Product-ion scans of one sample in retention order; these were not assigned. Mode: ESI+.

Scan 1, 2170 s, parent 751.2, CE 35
255.1  12
285.1  31
341.3  45
383.2  12
503.2  33
515.2  14
517.0  15
533.1  14
552.9  14
556.9  14
557.6  12
569.3  12
571.2  49
575.3  16
589.3  44
622.3  24
695.0  22
707.3  100
715.2  14
719.2  37
732.4  17
733.3  93

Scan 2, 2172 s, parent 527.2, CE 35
279.3  2
289.2  1
441.3  4
465.3  9
483.3  45
509.3  100

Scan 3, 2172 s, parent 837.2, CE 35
339.2  14
532.2  10
544.2  9
587.1  27
588.2  68
589.2  53
645.4  8
657.3  10
661.4  9
674.4  18
675.4  28
748.4  12
749.5  20
750.4  16
751.3  13
775.3  9
791.5  8
792.3  83
793.3  100
804.1  14
818.3  43
819.2  45

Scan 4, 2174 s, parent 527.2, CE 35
279.3  2
441.3  4
465.3  9
483.3  43
509.3  100

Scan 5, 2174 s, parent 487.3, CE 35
147.2  2
203.2  7
221.2  10
239.2  2
275.0  3
311.1  6
318.9  2
325.1  100
326.1  4
329.3  3
354.3  1
383.2  2
397.2  6
409.3  1
413.4  1
427.2  2
433.3  3
443.3  10
445.2  2
451.2  9
469.2  18
470.2  1

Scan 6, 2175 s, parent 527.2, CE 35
279.3  2
289.1  1
441.3  4
465.3  9
483.3  42
509.3  100

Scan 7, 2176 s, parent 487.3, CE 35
203.2  12
221.1  14
239.2  3
249.0  2
251.2  3
275.1  4
305.3  2
311.2  7
325.1  100
326.1  3
329.2  2
354.3  2
367.2  3
397.2  5
415.2  2
431.4  2
433.3  5
441.3  3
443.3  15
445.3  2
451.2  10
469.2  23

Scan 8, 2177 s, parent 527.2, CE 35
279.3  2
289.2  1
441.3  4
465.3  9
483.3  43
509.2  100

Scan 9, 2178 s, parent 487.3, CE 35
161.2  2
201.3  2
203.3  26
221.2  34
239.2  2
249.0  3
257.3  2
275.1  9
305.2  3
311.2  9
325.2  100
329.3  3
365.2  3
397.2  3
415.2  3
425.3  3
426.9  3
431.3  3
433.2  10
443.3  13
451.2  15
469.2  39

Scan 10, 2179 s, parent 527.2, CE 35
279.3  1
289.1  1
441.3  4
465.3  9
483.3  41
509.2  100

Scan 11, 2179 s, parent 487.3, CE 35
203.2  2
221.2  4
239.1  1
275.1  4
295.1  1
307.3  1
311.1  4
319.4  1
325.1  100
326.1  2
367.3  1
397.2  2
427.3  2
431.1  1
433.1  2
443.2  13
445.2  2
451.3  3
469.2  10

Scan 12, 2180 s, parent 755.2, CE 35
325.2  2
343.2  1
349.3  2
391.2  2
489.1  2
495.0  2
513.1  12
531.1  21
537.1  1
549.1  13
555.1  8
572.9  1
579.1  3
597.1  9
683.2  6
701.0  20
719.0  100
737.0  74

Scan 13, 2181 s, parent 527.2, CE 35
279.3  2
289.1  1
441.3  4
465.3  8
483.3  43
509.3  100

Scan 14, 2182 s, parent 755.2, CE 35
325.3  2
343.2  1
349.2  3
367.2  1
391.2  2
489.1  1
495.0  2
513.1  12
531.1  23
537.1  1
548.9  13
555.1  9
579.1  2
597.1  9
683.1  6
701.0  23
719.1  100
737.0  78

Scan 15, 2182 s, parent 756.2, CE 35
353.2  5
371.1  3
495.1  3
513.0  8
514.1  9
531.0  16
532.1  17
548.9  12
550.0  8
555.1  5
556.1  10
597.1  4
598.1  10
682.9  4
684.0  4
701.0  15
702.1  21
711.3  4
719.0  56
720.0  100
737.0  45
738.1  64

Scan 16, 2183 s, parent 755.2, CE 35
325.2  2
343.1  2
349.2  2
391.2  2
409.2  1
489.1  1
495.0  2
513.1  12
531.0  22
549.0  13
555.1  10
579.1  2
597.2  10
683.1  7
701.0  20
719.0  100
736.9  77

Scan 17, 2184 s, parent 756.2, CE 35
297.1  6
353.1  9
371.1  3
392.2  3
395.2  2
419.3  3
505.2  3
513.2  4
514.1  6
531.2  8
532.1  23
549.0  3
550.1  13
556.1  11
598.2  11
684.1  7
701.4  7
702.2  19
719.5  18
720.2  100
737.3  9
738.1  73

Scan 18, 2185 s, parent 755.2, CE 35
325.2  1
343.3  1
349.1  2
391.1  2
495.0  2
513.1  11
531.1  23
537.1  1
549.1  13
555.1  9
579.3  2
597.1  10
683.1  6
701.1  20
719.1  100
737.0  81

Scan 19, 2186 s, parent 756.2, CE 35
325.2  2
343.1  1
349.1  2
353.1  1
391.3  2
495.2  2
513.1  10
514.1  1
531.1  22
532.0  1
548.9  15
555.1  8
579.2  2
597.1  7
683.0  5
701.1  22
702.1  1
719.0  100
720.1  9
737.0  84
738.0  6

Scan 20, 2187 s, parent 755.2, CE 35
325.2  1
343.1  1
349.2  2
367.2  1
391.1  2
409.2  1
489.1  1
495.1  2
513.1  10
531.1  21
549.1  13
555.1  8
579.1  2
597.1  10
657.1  1
683.2  6
701.1  22
719.1  100
737.0  84

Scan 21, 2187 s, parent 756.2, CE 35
297.2  4
325.1  3
353.2  6
513.0  9
514.1  3
531.1  22
532.1  9
549.0  15
549.9  6
555.0  7
556.1  5
579.1  3
597.1  9
598.2  4
683.1  6
701.0  23
702.1  12
711.4  3
719.0  100
720.1  45
736.9  97
738.1  32

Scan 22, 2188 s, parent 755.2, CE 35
325.1  1
349.1  2
391.2  2
409.2  1
489.2  1
495.2  2
513.1  10
531.1  21
549.0  12
555.2  8
579.1  3
597.1  10
615.1  1
633.1  1
683.1  5
701.0  18
711.5  1
719.0  100
736.5  6
737.1  81

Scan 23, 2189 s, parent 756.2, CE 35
297.2  13
339.1  5
353.1  19
371.2  14
395.4  5
419.2  10
453.3  5
514.2  6
523.2  5
531.2  7
532.1  25
541.1  6
549.0  8
550.0  12
577.1  6
598.0  11
701.9  22
711.3  22
712.4  10
720.0  100
737.1  6
738.0  76

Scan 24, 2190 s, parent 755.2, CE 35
325.2  1
349.1  2
367.1  1
391.2  2
489.1  2
494.2  1
495.2  2
513.1  9
531.1  20
537.1  1
549.0  13
555.1  8
567.2  2
579.1  3
597.2  11
615.1  2
683.2  5
701.0  21
711.4  3
719.2  100
722.3  1
737.0  95

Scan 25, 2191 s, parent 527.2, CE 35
279.2  2
423.4  1
441.3  4
465.4  9
483.3  42
509.3  100

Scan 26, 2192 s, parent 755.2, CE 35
325.2  2
391.1  2
489.4  2
493.2  2
494.4  3
513.1  10
531.0  21
549.1  11
555.2  9
567.1  3
579.3  2
597.1  10
615.0  3
633.1  3
683.1  7
693.3  2
701.0  20
711.4  7
719.1  100
722.3  2
736.4  12
737.1  86

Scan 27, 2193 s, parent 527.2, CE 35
279.3  1
423.3  1
441.3  4
465.3  9
483.3  40
509.2  100

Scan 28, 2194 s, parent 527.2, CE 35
279.3  2
441.4  4
465.3  9
483.3  38
509.2  100

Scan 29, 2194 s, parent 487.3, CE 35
221.1  8
229.1  5
239.2  6
275.0  9
283.2  8
311.2  6
317.2  26
325.2  100
355.1  6
383.0  6
397.2  5
413.3  6
425.5  8
427.3  6
431.3  7
441.2  11
442.8  11
443.4  72
451.1  9
455.2  5
459.2  5
469.2  41

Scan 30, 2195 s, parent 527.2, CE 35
279.3  1
441.3  4
465.3  8
483.3  39
509.2  100

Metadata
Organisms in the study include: Glycyrrhiza glabra, Glycyrrhiza pallidiflora, Glycyrrhiza uralensis
Acquired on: LTQ-FT (Thermo Fisher Scientific)
Run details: isolate: KDRI2022_SE34_GG0001; tissue: leaf; organism: Glycyrrhiza glabra
Title: Comparison of leaf metabolits among Glycyrrhiza species
